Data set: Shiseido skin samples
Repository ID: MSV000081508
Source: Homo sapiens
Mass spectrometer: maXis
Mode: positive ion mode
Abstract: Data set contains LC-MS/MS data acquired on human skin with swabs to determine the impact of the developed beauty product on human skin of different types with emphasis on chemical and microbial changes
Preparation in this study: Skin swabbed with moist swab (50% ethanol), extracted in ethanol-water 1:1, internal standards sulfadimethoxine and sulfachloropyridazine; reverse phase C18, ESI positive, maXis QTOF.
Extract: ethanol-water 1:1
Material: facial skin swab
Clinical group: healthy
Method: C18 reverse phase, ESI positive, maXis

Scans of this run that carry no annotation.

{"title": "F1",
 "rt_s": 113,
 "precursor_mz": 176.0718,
 "mz_array": [176.0703, 154.0570, 107.0531, 119.0353, 158.9623, 126.0407, 116.9748, 158.0074, 138.9629, 172.0389, 140.9552],
 "intensity_array": [100, 25, 10, 10, 8, 8, 5, 3, 2, 2, 1]}

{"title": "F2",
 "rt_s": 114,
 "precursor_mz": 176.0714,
 "mz_array": [176.0710, 154.0572, 132.0441, 158.0036, 117.0382, 115.0397, 156.9578, 153.9596, 146.9619],
 "intensity_array": [100, 21, 15, 9, 8, 7, 7, 6, 5]}

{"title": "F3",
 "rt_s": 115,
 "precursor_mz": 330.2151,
 "mz_array": [313.1883, 314.1913, 133.0837, 313.2293, 101.0601, 251.1533, 250.1758, 285.1800, 307.9786, 296.8657, 267.9210, 303.0550, 234.0912, 209.0723, 314.1158, 328.6591, 209.0284, 207.1192],
 "intensity_array": [100, 38, 28, 27, 22, 14, 13, 13, 12, 11, 11, 10, 10, 10, 10, 9, 8, 8]}

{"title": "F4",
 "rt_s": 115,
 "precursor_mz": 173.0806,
 "mz_array": [173.0774, 145.0534, 156.9580, 130.0879, 124.9748, 150.0158],
 "intensity_array": [100, 18, 17, 15, 15, 13]}

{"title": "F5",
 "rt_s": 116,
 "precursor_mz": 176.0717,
 "mz_array": [176.0706, 154.0592, 106.9923, 167.0632, 133.9777, 158.9600, 115.0399, 138.9557, 142.0173, 157.9729, 136.0720, 89.0595, 158.0046, 141.0468],
 "intensity_array": [100, 21, 7, 7, 5, 5, 5, 4, 4, 4, 4, 3, 3, 1]}

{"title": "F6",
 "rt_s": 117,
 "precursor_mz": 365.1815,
 "mz_array": [365.1787, 303.1424, 279.0798, 233.0869, 276.8345, 341.1771, 321.1313, 347.1366, 273.9324, 346.1275, 339.2190, 281.1790],
 "intensity_array": [100, 13, 6, 5, 5, 5, 5, 5, 4, 4, 3, 2]}

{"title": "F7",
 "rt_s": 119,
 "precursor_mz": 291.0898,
 "mz_array": [249.0891, 291.0914, 139.0433, 123.0439, 184.1341, 272.0840, 289.1642, 151.0428, 192.0388, 265.0881, 281.0891, 270.9198, 163.0357, 236.9082, 143.0445, 181.0545, 236.0898, 161.0554],
 "intensity_array": [100, 98, 88, 69, 41, 36, 36, 36, 34, 33, 30, 29, 27, 27, 27, 27, 27, 26]}

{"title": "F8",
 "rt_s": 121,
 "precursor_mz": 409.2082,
 "mz_array": [409.2079, 275.8914, 216.9749, 222.1059, 269.9189, 211.0592, 310.9146, 229.1300, 353.0143, 159.0842, 282.8596, 335.1000, 387.0202, 184.1105, 306.1597, 264.9634, 334.0982, 303.0860],
 "intensity_array": [100, 14, 12, 11, 11, 10, 10, 10, 9, 9, 9, 9, 9, 8, 8, 8, 8, 7]}

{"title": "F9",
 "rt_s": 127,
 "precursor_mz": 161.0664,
 "mz_array": [161.0653, 139.0515, 126.0420, 148.0585, 117.0371, 145.0194, 100.9929, 135.0494, 143.9987, 138.1331, 125.9986, 131.9774],
 "intensity_array": [100, 26, 8, 4, 3, 3, 2, 2, 2, 1, 1, 1]}

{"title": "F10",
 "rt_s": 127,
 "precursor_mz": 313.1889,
 "mz_array": [313.1905, 133.0877, 283.1785, 207.1236, 237.0862, 89.0530, 145.0851, 295.0981, 195.1330, 130.0655, 293.8984, 189.1070, 290.0307, 212.9208, 276.9057, 294.9179, 261.0367, 191.0827],
 "intensity_array": [100, 49, 39, 30, 20, 19, 19, 19, 18, 17, 16, 15, 14, 14, 14, 13, 13, 11]}

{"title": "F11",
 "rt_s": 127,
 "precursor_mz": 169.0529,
 "mz_array": [169.0497, 162.9854, 146.0316, 111.0177, 87.9633, 89.0634, 160.9925, 150.9679],
 "intensity_array": [100, 17, 16, 16, 14, 12, 10, 9]}

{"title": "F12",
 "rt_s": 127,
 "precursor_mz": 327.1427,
 "mz_array": [307.1352, 327.1394, 308.1412, 195.0622, 193.0693, 283.1723, 280.1725, 281.1507, 309.1407, 175.0510, 125.0225, 195.0887, 117.0926, 149.0427, 307.1987, 285.1560, 215.0646, 235.1424],
 "intensity_array": [100, 48, 27, 24, 15, 15, 12, 10, 9, 9, 8, 8, 8, 7, 6, 6, 5, 5]}

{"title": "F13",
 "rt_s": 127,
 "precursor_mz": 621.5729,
 "mz_array": [161.0671, 321.1203, 540.0032, 321.1477, 163.0583, 269.9477, 259.0753, 373.9616, 336.0971, 383.1441, 610.5397, 413.9716, 484.8938, 476.0159, 155.0243, 195.0574, 436.7792, 261.1193],
 "intensity_array": [100, 17, 16, 14, 14, 12, 10, 10, 9, 9, 9, 9, 9, 9, 8, 8, 8, 8]}

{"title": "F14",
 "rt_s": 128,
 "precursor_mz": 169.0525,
 "mz_array": [169.0505, 138.0316, 151.1118, 116.0178, 163.0257],
 "intensity_array": [100, 40, 40, 35, 23]}

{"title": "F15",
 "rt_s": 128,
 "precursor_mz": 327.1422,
 "mz_array": [307.1342, 327.1412, 193.0664, 308.1349, 283.1739, 133.0854, 149.0388, 195.0592, 292.9302, 185.2311, 224.1614, 131.0632, 295.1424, 237.1092, 282.9019, 123.0234, 177.1144, 307.3147],
 "intensity_array": [100, 31, 29, 21, 20, 10, 8, 6, 6, 6, 5, 5, 5, 5, 5, 5, 4, 4]}

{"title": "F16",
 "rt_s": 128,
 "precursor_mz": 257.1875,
 "mz_array": [257.1851, 158.1153, 239.1510, 214.9325, 144.0729, 123.0857, 145.1203, 240.9351, 234.9749, 240.1509, 134.9373, 221.0841, 239.1789, 95.0899],
 "intensity_array": [100, 20, 18, 17, 16, 14, 12, 10, 9, 8, 8, 8, 6, 2]}

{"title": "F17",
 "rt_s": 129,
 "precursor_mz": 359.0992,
 "mz_array": [357.2102, 133.0852, 101.0585, 321.1266, 347.2121, 208.1311, 177.1316, 101.0802, 213.9440, 145.0876, 295.1929, 331.2165, 151.0987, 341.2276, 346.0828, 352.1287, 181.0401, 322.1286],
 "intensity_array": [100, 33, 29, 27, 20, 17, 16, 15, 15, 14, 14, 13, 13, 12, 12, 12, 11, 11]}

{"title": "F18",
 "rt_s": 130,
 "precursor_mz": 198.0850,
 "mz_array": [198.0845, 176.0703, 154.0582, 175.9886, 186.9963, 174.9707],
 "intensity_array": [100, 8, 5, 4, 3, 2]}

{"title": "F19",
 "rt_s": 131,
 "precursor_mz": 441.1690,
 "mz_array": [395.1583, 396.1672, 439.1857, 263.0818, 110.0722, 307.1071, 351.1294, 296.1242, 251.0926, 207.0497, 325.1204],
 "intensity_array": [100, 18, 14, 14, 9, 8, 7, 7, 5, 4, 4]}

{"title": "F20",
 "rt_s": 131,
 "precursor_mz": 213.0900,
 "mz_array": [213.0875, 160.0565, 184.0585, 161.0612, 132.0459, 154.0531, 194.1945, 141.0012, 162.0093, 193.9388, 167.0265, 115.0805],
 "intensity_array": [100, 71, 24, 23, 21, 19, 18, 15, 13, 8, 4, 4]}

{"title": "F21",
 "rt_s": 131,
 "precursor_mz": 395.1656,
 "mz_array": [395.1658, 351.1289, 351.2348, 266.0945, 263.0857, 296.9971, 200.9977, 308.0172, 378.8629, 188.0672, 246.0802, 111.0558, 381.1223, 303.1079, 353.1320, 384.4173, 357.1201, 352.1820],
 "intensity_array": [100, 16, 9, 9, 9, 8, 7, 7, 6, 6, 6, 6, 6, 6, 6, 6, 6, 6]}

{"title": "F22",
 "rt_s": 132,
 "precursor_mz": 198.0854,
 "mz_array": [198.0836, 176.0712, 154.0571, 159.0664, 145.0510, 123.0364, 145.0700, 167.0609, 149.0142, 177.9868, 189.0379, 138.9623, 178.9718, 144.0361, 169.0362, 166.0314, 175.0290, 179.0258],
 "intensity_array": [100, 28, 16, 4, 3, 3, 3, 3, 3, 2, 2, 2, 2, 2, 2, 2, 1, 1]}

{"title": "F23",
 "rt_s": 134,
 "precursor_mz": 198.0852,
 "mz_array": [198.0842, 176.0745, 139.0489, 189.0483, 167.0709, 176.0186, 154.0561, 178.9865, 193.0335, 141.0578, 175.0771, 154.0350, 163.0288, 175.0265, 151.0399, 170.1380, 186.9208, 176.9553],
 "intensity_array": [100, 11, 6, 6, 6, 4, 4, 3, 3, 3, 3, 3, 3, 2, 2, 2, 1, 1]}

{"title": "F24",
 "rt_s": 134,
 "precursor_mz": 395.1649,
 "mz_array": [395.1610, 351.1436, 323.1218, 333.1261, 148.0400, 191.0569, 290.1805, 393.2951, 332.3990, 376.8618, 365.2069, 376.0839, 175.1352, 234.0805, 352.7523, 216.0477, 307.0995, 205.2018],
 "intensity_array": [100, 27, 15, 14, 13, 13, 13, 13, 12, 12, 12, 12, 11, 11, 11, 11, 10, 10]}

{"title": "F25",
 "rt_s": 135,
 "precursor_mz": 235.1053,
 "mz_array": [235.1024, 213.0882, 191.0746, 204.0867, 167.0629, 219.0532, 160.0569, 233.0662, 182.0672, 145.0572, 147.0510, 219.1305, 205.0841, 205.0384, 176.0725, 193.0312, 193.9472, 179.0407],
 "intensity_array": [100, 24, 12, 8, 8, 8, 7, 7, 6, 5, 5, 5, 5, 5, 4, 4, 3, 2]}

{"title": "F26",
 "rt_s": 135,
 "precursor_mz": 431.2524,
 "mz_array": [431.2467, 263.1468, 207.1300, 225.1264, 151.1024, 184.0575, 269.1513, 133.0314, 375.9114, 99.0419, 387.2137, 254.1422, 139.0514, 385.2324, 189.1127, 325.1926, 384.2027, 338.9624],
 "intensity_array": [100, 22, 20, 18, 17, 17, 17, 16, 16, 15, 15, 15, 14, 14, 13, 13, 13, 12]}

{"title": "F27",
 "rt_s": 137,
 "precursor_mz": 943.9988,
 "mz_array": [943.9993, 349.1793, 110.0684, 482.8094, 404.4889, 595.9915, 908.9311, 681.3192, 550.8209, 259.0743, 428.1148, 315.0827, 616.7640, 692.0951, 719.0303, 803.2734, 668.0303, 489.1019],
 "intensity_array": [100, 15, 10, 9, 8, 8, 8, 7, 7, 7, 7, 7, 7, 7, 6, 6, 5, 5]}

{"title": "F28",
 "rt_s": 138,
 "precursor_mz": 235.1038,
 "mz_array": [235.1005, 182.0721, 189.0927, 160.0552, 180.0421, 187.0205, 204.0964, 132.0969, 173.0836, 213.0930, 191.9385],
 "intensity_array": [100, 50, 26, 25, 18, 15, 15, 14, 13, 13, 12]}

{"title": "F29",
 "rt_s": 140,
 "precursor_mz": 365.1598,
 "mz_array": [365.1604, 363.1655, 321.1219, 305.1600, 183.0799, 195.1119, 269.0873, 155.0798, 306.1570, 331.0729, 277.0987, 129.0566, 349.1925, 363.2690, 303.1117, 238.1081, 288.1994, 307.1607],
 "intensity_array": [100, 10, 3, 3, 3, 2, 2, 2, 2, 2, 2, 2, 2, 1, 1, 1, 1, 1]}

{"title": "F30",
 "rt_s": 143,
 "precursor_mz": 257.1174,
 "mz_array": [257.1157, 239.1516, 160.0582, 235.0979, 202.1227, 212.0890, 166.0898, 204.0838, 133.0894, 182.0709, 176.0737, 219.0526, 205.0871, 190.9733, 116.0020, 255.1018, 180.1151, 89.0552],
 "intensity_array": [100, 22, 16, 10, 6, 6, 5, 5, 5, 5, 5, 5, 5, 4, 4, 4, 4, 4]}

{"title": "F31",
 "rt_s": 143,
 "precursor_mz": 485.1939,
 "mz_array": [439.1840, 440.1890, 483.1756, 263.0782, 189.0416, 219.0498, 351.1541, 408.9890, 289.1029, 351.1426, 397.2043, 409.0136, 395.1570, 324.2323, 441.1938, 365.8740, 322.9962, 353.8649],
 "intensity_array": [100, 28, 14, 13, 11, 10, 9, 9, 9, 8, 8, 8, 7, 7, 7, 7, 7, 6]}

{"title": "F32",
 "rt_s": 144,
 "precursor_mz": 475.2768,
 "mz_array": [475.2765, 439.1930, 189.1122, 163.0977, 151.0992, 341.1440, 181.1082, 101.0584, 457.7079, 237.1372, 441.1520, 298.0020, 448.8516, 143.0879, 191.0574, 99.0463, 187.0948, 333.1212],
 "intensity_array": [100, 15, 15, 13, 11, 9, 8, 8, 7, 7, 7, 7, 6, 6, 6, 6, 6, 6]}

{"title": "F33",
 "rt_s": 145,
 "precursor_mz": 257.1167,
 "mz_array": [257.1158, 182.0734, 239.1498, 207.0556, 204.0805, 235.1003, 202.1067, 219.0523, 240.9736, 173.0800, 205.0872, 154.0591, 112.0372, 95.0895, 252.9729, 97.0309, 249.0741, 124.0882],
 "intensity_array": [100, 22, 10, 7, 7, 6, 6, 5, 5, 5, 5, 5, 4, 3, 3, 3, 3, 2]}

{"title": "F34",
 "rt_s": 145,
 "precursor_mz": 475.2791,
 "mz_array": [133.0844, 269.1561, 237.0085, 195.1252, 388.8972, 242.1533, 146.0254, 239.1325, 427.3440, 281.1650, 263.1532, 337.0134, 433.8348, 131.0665, 228.1198, 256.0479, 253.9628, 395.9677],
 "intensity_array": [100, 87, 77, 74, 74, 67, 66, 66, 66, 66, 63, 60, 60, 57, 57, 56, 56, 56]}

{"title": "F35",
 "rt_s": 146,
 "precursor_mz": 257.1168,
 "mz_array": [257.1160, 182.0665, 160.0638, 204.0861, 223.8185, 145.0488, 167.0584, 239.1550, 144.0769, 209.0455, 193.1372, 240.1687, 189.0425, 238.1801, 180.0734, 221.1138, 184.0655, 207.0578],
 "intensity_array": [100, 36, 30, 14, 13, 13, 12, 12, 11, 11, 11, 10, 9, 8, 6, 6, 6, 6]}

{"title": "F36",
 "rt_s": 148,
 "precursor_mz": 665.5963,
 "mz_array": [205.0912, 409.1786, 183.0789, 251.0771, 294.1343, 277.0987],
 "intensity_array": [100, 18, 11, 6, 4, 4]}

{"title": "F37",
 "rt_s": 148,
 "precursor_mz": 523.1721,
 "mz_array": [409.1768, 523.1650, 277.0954, 233.0700, 410.1859, 207.0539, 251.0752, 365.1493, 189.0417, 321.1280, 259.0893, 278.1073, 483.2258],
 "intensity_array": [100, 50, 31, 30, 21, 20, 18, 15, 15, 14, 8, 8, 6]}

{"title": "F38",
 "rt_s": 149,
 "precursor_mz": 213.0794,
 "mz_array": [213.0765, 182.0609, 188.0188, 147.0371, 208.1341, 131.0074, 94.0637, 191.0630, 193.0746, 138.0310, 205.0388, 149.0129, 205.0118, 102.0925, 125.0314, 89.9410, 195.0935, 158.9673],
 "intensity_array": [100, 61, 55, 47, 43, 41, 38, 38, 38, 33, 30, 29, 27, 25, 24, 22, 20, 19]}

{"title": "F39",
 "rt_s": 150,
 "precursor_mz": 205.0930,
 "mz_array": [205.0913, 183.0800, 161.0655, 139.0539, 130.0462, 184.0901, 189.0295, 189.0460, 183.0142, 160.0288, 163.9619, 187.1004, 134.9406, 100.9915],
 "intensity_array": [100, 41, 18, 7, 5, 5, 4, 4, 4, 4, 3, 3, 3, 3]}

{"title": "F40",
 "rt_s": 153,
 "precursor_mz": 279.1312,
 "mz_array": [279.1290, 236.9504, 233.0758, 182.0731, 167.0607, 189.0444, 162.0547, 191.0896, 214.0143, 164.0381, 237.0694, 251.0888, 197.0875, 271.1458, 87.0981, 181.0388, 259.9719, 263.0838],
 "intensity_array": [100, 12, 11, 11, 9, 7, 7, 6, 6, 6, 6, 5, 5, 5, 5, 4, 4, 4]}

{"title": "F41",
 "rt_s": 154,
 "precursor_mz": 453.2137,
 "mz_array": [453.2098, 451.2140, 347.0255, 415.8706, 120.0799, 310.0633, 302.8976, 381.8083, 261.1376, 219.1197, 226.0774],
 "intensity_array": [100, 2, 1, 1, 1, 1, 1, 1, 1, 1, 1]}

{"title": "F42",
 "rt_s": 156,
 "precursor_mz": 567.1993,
 "mz_array": [453.2012, 158.1186, 321.1183, 564.3334, 475.1867, 567.1990, 265.1803, 476.1983, 472.1461, 450.8936, 531.9521, 478.7657, 133.0826, 254.0702, 259.0879, 190.0849, 466.9812, 250.1143],
 "intensity_array": [100, 59, 55, 44, 41, 41, 40, 40, 30, 29, 29, 29, 29, 28, 28, 27, 27, 26]}

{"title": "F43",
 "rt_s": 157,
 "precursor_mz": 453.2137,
 "mz_array": [453.2094, 451.2163, 321.8397, 434.2456, 185.1180, 264.8533, 227.1115, 294.1357, 422.8639, 388.8930, 393.1268, 249.1099, 418.2056, 423.2059, 267.1264, 304.1286, 243.1051, 380.8396],
 "intensity_array": [100, 13, 2, 1, 1, 1, 1, 1, 1, 1, 1, 1, 1, 1, 1, 1, 1, 1]}

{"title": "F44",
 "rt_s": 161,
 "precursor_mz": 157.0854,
 "mz_array": [157.0825, 123.0800, 95.0891, 121.9476, 133.9776],
 "intensity_array": [100, 14, 8, 7, 2]}

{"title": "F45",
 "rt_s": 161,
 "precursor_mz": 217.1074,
 "mz_array": [217.1037, 170.0484, 192.9905, 181.9113, 175.9697],
 "intensity_array": [100, 11, 10, 7, 6]}

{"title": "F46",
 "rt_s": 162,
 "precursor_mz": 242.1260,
 "mz_array": [188.0955, 242.1265, 175.9372, 131.0346, 180.9972, 180.9601, 133.0798, 202.1040, 188.9651, 184.0845, 189.0925, 191.0497],
 "intensity_array": [100, 99, 91, 82, 77, 68, 63, 62, 61, 60, 58, 27]}

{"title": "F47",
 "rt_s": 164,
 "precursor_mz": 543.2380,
 "mz_array": [497.2299, 507.5032, 277.0988, 543.2389, 498.6593, 381.1138, 499.0102, 498.2299, 438.7932, 498.4756, 502.4981, 322.0040, 507.9794, 438.3765, 523.2712, 331.1158, 477.0111, 519.0103],
 "intensity_array": [100, 91, 44, 32, 29, 26, 25, 23, 22, 22, 22, 21, 20, 19, 18, 18, 17, 16]}

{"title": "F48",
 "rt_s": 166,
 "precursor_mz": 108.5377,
 "mz_array": [98.5119, 97.0358],
 "intensity_array": [100, 49]}

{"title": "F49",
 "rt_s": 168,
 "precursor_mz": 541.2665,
 "mz_array": [541.2621, 539.2661, 434.9401, 482.0534, 410.8422, 476.7228, 325.1810, 359.8636, 389.8622, 416.1885, 184.9499, 459.0890, 299.0779, 453.8413, 467.1038, 481.2674, 176.0362, 410.1868],
 "intensity_array": [100, 13, 1, 1, 1, 1, 1, 1, 1, 1, 1, 1, 1, 1, 1, 1, 1, 1]}

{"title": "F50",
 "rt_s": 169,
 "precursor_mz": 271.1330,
 "mz_array": [271.1302, 227.1064, 234.9530, 249.1195, 202.1048, 235.9486, 251.0748, 250.1206, 261.9138, 216.9381, 183.0782, 264.1374, 161.0669, 252.9637, 209.0689, 217.0039, 266.1592, 151.0334],
 "intensity_array": [100, 15, 14, 12, 12, 10, 9, 9, 8, 6, 6, 6, 6, 6, 5, 5, 5, 4]}

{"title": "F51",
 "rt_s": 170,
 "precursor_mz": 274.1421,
 "mz_array": [263.1124, 228.0136, 201.0123, 228.2269, 164.0429, 205.0926, 256.1409, 230.1657, 237.9554, 259.2871, 255.9178, 236.9577, 266.9894, 258.2316],
 "intensity_array": [100, 97, 90, 83, 79, 77, 72, 71, 68, 47, 45, 44, 42, 23]}

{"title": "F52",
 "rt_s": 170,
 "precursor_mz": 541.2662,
 "mz_array": [539.2717, 481.2559, 467.1900, 488.4188, 335.8328, 446.7129, 498.4904, 273.0672, 526.2836, 241.0498, 498.2386, 539.1918, 447.4770, 507.4954, 511.4858, 431.2226, 508.0118, 519.0078],
 "intensity_array": [100, 14, 10, 9, 9, 8, 7, 7, 7, 6, 6, 6, 6, 6, 6, 6, 6, 5]}

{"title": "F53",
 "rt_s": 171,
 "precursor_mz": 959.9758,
 "mz_array": [959.9698, 845.3650, 576.7999, 644.7572, 660.8793, 676.7011, 305.1212, 498.4977, 805.3724, 648.2213, 725.4980, 472.8232, 380.1854, 856.6542, 250.1384, 806.2196, 245.1199, 728.3284],
 "intensity_array": [100, 59, 48, 47, 42, 36, 36, 36, 35, 35, 35, 33, 32, 31, 29, 29, 27, 26]}

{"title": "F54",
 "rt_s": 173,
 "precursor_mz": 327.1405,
 "mz_array": [304.1354, 189.0454, 250.1192, 251.0796, 277.0939, 181.0555, 233.0702, 303.1182, 305.1421, 207.0544, 224.8937, 278.0938, 182.0529, 283.1729, 260.0802, 274.0764, 275.0816, 217.0542],
 "intensity_array": [100, 27, 15, 14, 13, 12, 12, 12, 10, 10, 9, 9, 8, 8, 8, 8, 7, 7]}

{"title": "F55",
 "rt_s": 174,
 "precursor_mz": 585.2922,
 "mz_array": [585.2905, 583.2986, 525.2849, 526.2936, 462.6594, 527.3044, 443.9640, 241.0314, 363.1533, 350.0845, 493.5419, 441.6520, 357.1922, 249.1280, 398.2673, 293.1386, 171.0394, 384.0864],
 "intensity_array": [100, 55, 12, 6, 5, 4, 4, 4, 4, 4, 4, 4, 3, 3, 3, 3, 3, 3]}

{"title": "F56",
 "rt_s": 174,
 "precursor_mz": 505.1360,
 "mz_array": [505.1338, 443.1707, 358.0956, 191.1071, 405.4735, 107.0708, 328.1123, 117.0945, 413.2427, 495.1435, 294.1716, 331.0280, 382.1100, 249.1127, 484.9691, 222.0652, 299.2096, 456.2315],
 "intensity_array": [100, 19, 11, 10, 10, 9, 8, 7, 7, 7, 7, 7, 7, 7, 7, 7, 7, 7]}

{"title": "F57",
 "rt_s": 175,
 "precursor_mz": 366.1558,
 "mz_array": [366.1531, 294.1316, 254.1391, 276.1228, 180.0967, 277.1265, 295.1374, 330.0963, 348.0702, 356.0168, 271.0527, 113.0173, 282.0660, 289.1533, 163.0759, 234.0928, 329.1016, 137.0209],
 "intensity_array": [100, 14, 8, 5, 3, 2, 2, 1, 1, 1, 1, 1, 1, 1, 1, 1, 1, 1]}

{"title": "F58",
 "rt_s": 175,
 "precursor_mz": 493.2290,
 "mz_array": [493.2244, 435.2198, 491.2096, 476.2460, 221.1222, 231.0240, 344.2022, 416.1172, 343.2683, 310.1003, 263.1338, 272.8381, 163.0784, 161.0915, 223.0275, 357.0878, 350.9991, 156.0783],
 "intensity_array": [100, 13, 10, 7, 6, 6, 6, 5, 5, 5, 5, 5, 5, 5, 5, 5, 4, 4]}

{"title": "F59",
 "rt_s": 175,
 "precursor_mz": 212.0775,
 "mz_array": [208.1341, 95.0883, 169.0608, 100.9953, 154.9562, 201.0693, 153.9677, 133.0854, 183.0142, 96.0917, 140.1453, 208.1064, 98.1010, 170.0092, 185.0216, 206.0380],
 "intensity_array": [100, 83, 37, 36, 36, 32, 30, 27, 27, 26, 25, 23, 22, 20, 18, 4]}

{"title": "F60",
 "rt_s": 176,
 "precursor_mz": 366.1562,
 "mz_array": [366.1530, 294.1336, 180.0995, 153.1100, 254.1319, 251.0824, 272.8883, 346.9955, 249.0893, 277.1226, 301.8845, 304.1500, 328.1048, 132.0891, 332.1677, 341.3638, 305.2455, 163.0827],
 "intensity_array": [100, 14, 5, 4, 4, 3, 3, 3, 3, 3, 3, 3, 3, 3, 3, 2, 2, 2]}
